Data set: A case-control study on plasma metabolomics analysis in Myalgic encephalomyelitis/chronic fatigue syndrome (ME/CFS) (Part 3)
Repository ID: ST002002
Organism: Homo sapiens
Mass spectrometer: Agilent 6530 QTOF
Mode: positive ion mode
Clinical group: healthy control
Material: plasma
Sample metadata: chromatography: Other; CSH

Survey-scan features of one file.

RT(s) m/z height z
215 560.949 3.5e3 -
215 153.133 3.3e3 -
215 453.230 5.1e3 -
215 372.316 2.6e3 -
215 614.411 2.5e3 -
216 267.255 4.7e3 -
216 393.294 3.3e3 -
216 138.126 3.3e3 -
217 568.425 1.2e4 1
217 381.291 2.7e3 -
217 272.258 3.0e3 -
217 323.195 3.0e3 -
217 206.092 2.7e3 -
218 195.124 5.6e3 -
218 566.419 4.4e3 -
218 205.190 3.3e3 -
218 214.088 2.5e3 -
218 139.120 6.3e3 -
218 566.426 4.8e3 -
218 924.014 2.9e3 -
219 647.509 8.8e3 1
219 338.092 4.1e3 -
219 166.099 3.8e3 -
219 125.103 1.1e4 -
219 267.251 3.6e3 -
220 303.307 5.0e3 -
220 451.457 3.8e3 -
220 381.288 3.6e3 -
220 242.124 3.4e3 -
220 624.447 3.3e3 -
220 300.286 4.9e3 1
220 606.973 4.2e3 1
220 302.145 3.5e3 -
220 308.208 3.3e3 -
220 283.261 2.9e3 -
220 430.380 2.6e3 -
220 368.267 2.6e3 -
221 380.278 9.9e3 -
221 411.426 7.9e3 1
221 396.392 7.8e3 -
221 761.145 4.7e3 1
221 508.863 4.3e3 1
221 270.021 3.2e3 -
221 592.951 3.1e3 -
221 1098.475 9.6e3 1
221 750.593 6.8e3 1
221 350.261 6.1e3 -
221 590.869 5.4e3 -
221 352.248 5.0e3 -
221 393.291 4.4e3 -
221 524.881 4.1e3 1
221 258.102 3.9e3 -
221 165.113 3.9e3 -
221 196.863 3.0e3 -
221 140.075 3.0e3 -
221 614.906 3.0e3 -
221 884.245 2.5e3 -
222 640.534 1.1e4 1
222 397.409 1.0e4 1
222 307.259 2.8e3 -
222 367.267 9.3e3 -
222 858.219 4.4e3 -
222 544.926 4.1e3 -
222 870.234 3.6e3 -
222 846.193 2.6e3 -
222 206.088 2.6e3 -
223 548.462 3.2e3 -
223 153.135 3.1e3 -
223 560.945 2.9e3 -
224 673.526 1.1e4 1
224 596.508 1.1e4 1
224 254.240 3.4e3 -
224 350.252 2.7e3 -
225 507.422 5.7e3 -
225 521.435 2.7e3 -
225 450.357 3.9e3 -
225 275.278 3.5e3 -
226 552.482 1.0e4 1
226 206.094 2.8e3 -
226 323.194 2.8e3 -
227 436.329 4.3e3 -
227 166.102 3.1e3 -
228 214.089 3.0e3 -
228 228.207 7.6e3 -
228 359.314 3.4e3 -
228 509.457 3.0e3 -
229 236.165 6.5e3 -
229 463.353 5.9e3 -
229 250.987 4.4e3 -
229 275.276 4.1e3 -
229 352.250 2.7e3 -
229 153.139 2.6e3 -
230 267.255 4.9e3 -
230 136.071 3.4e3 -
230 219.204 3.0e3 -
230 508.443 2.8e3 -
230 242.226 2.6e3 -
231 240.227 9.3e3 -
231 338.092 4.6e3 -
232 520.435 9.6e3 -
232 283.263 3.8e3 -
232 464.384 6.3e3 -
232 166.100 4.6e3 -
232 582.396 4.0e3 1
232 924.017 3.2e3 -
232 302.148 2.8e3 -
232 276.196 2.4e3 -
233 395.386 3.4e3 1
233 614.409 2.7e3 -
233 420.397 2.6e3 -
233 122.063 1.3e4 -
233 256.819 2.7e3 -
234 551.931 4.7e3 -
234 661.529 4.2e3 1
234 214.093 3.2e3 -
234 568.425 1.2e4 1
234 560.949 3.3e3 -
234 369.421 3.0e3 -
235 350.250 3.1e3 -
235 136.071 2.9e3 -
236 253.239 1.2e4 1
236 934.640 9.7e3 1
236 200.074 4.5e3 -
236 302.142 2.5e3 -
237 165.114 4.2e3 -
237 646.496 2.8e3 -
237 178.121 5.3e3 -
237 502.822 4.4e3 -
237 150.026 2.6e3 -
238 438.503 2.9e3 -
238 382.369 3.1e3 -
238 242.221 2.6e3 -
239 534.452 2.8e3 -
239 269.250 2.7e3 -
240 195.122 6.8e3 -
240 323.198 3.4e3 -
240 275.275 3.8e3 -
240 167.103 2.8e3 -
240 477.368 2.7e3 -
241 433.331 5.3e3 -
241 228.106 4.1e3 -
242 410.405 2.8e3 -
242 687.539 2.5e3 -
242 453.477 9.9e3 1
242 500.462 2.8e3 -
243 138.125 4.5e3 -
243 206.090 3.5e3 -
243 153.136 3.2e3 -
243 166.099 3.0e3 -
243 352.245 2.8e3 -
243 752.524 3.5e3 -
244 267.254 5.7e3 1
244 323.194 2.6e3 -
245 214.192 6.1e3 -
245 426.200 4.9e3 -
245 239.150 3.6e3 -
245 228.208 8.8e3 -
246 695.150 3.4e3 -
246 352.109 3.2e3 -
246 486.454 2.6e3 -
246 750.558 3.0e3 -
246 592.950 2.4e3 -
247 399.345 5.3e3 1
247 338.092 4.9e3 -
247 534.447 3.2e3 1
247 778.547 3.0e3 -
247 777.232 1.1e4 -
248 778.232 1.2e4 1
248 440.216 4.3e3 -
248 242.225 3.6e3 -
248 138.906 3.6e3 -
248 303.309 3.4e3 -
248 436.326 2.4e3 -
248 153.138 3.5e3 -
248 828.555 2.6e3 -
248 512.465 2.5e3 -
249 214.091 2.6e3 -
249 146.154 5.2e3 -
249 484.467 3.0e3 -
250 256.820 2.8e3 -
250 246.242 2.8e3 -
250 800.408 1.3e4 1
250 697.524 6.7e3 1
250 781.502 6.6e3 1
250 740.529 4.7e3 1
250 755.503 3.5e3 -
250 1177.351 2.6e3 1
250 283.261 2.6e3 -
251 739.513 7.6e3 -
251 153.133 2.9e3 -
251 592.942 2.9e3 -
251 302.144 2.6e3 -
251 614.410 3.1e3 -
251 858.366 2.8e3 1
252 545.931 3.1e3 -
252 151.096 2.9e3 -
252 803.414 2.8e3 -
252 480.393 2.6e3 -
253 239.148 3.1e3 -
253 452.521 3.0e3 -
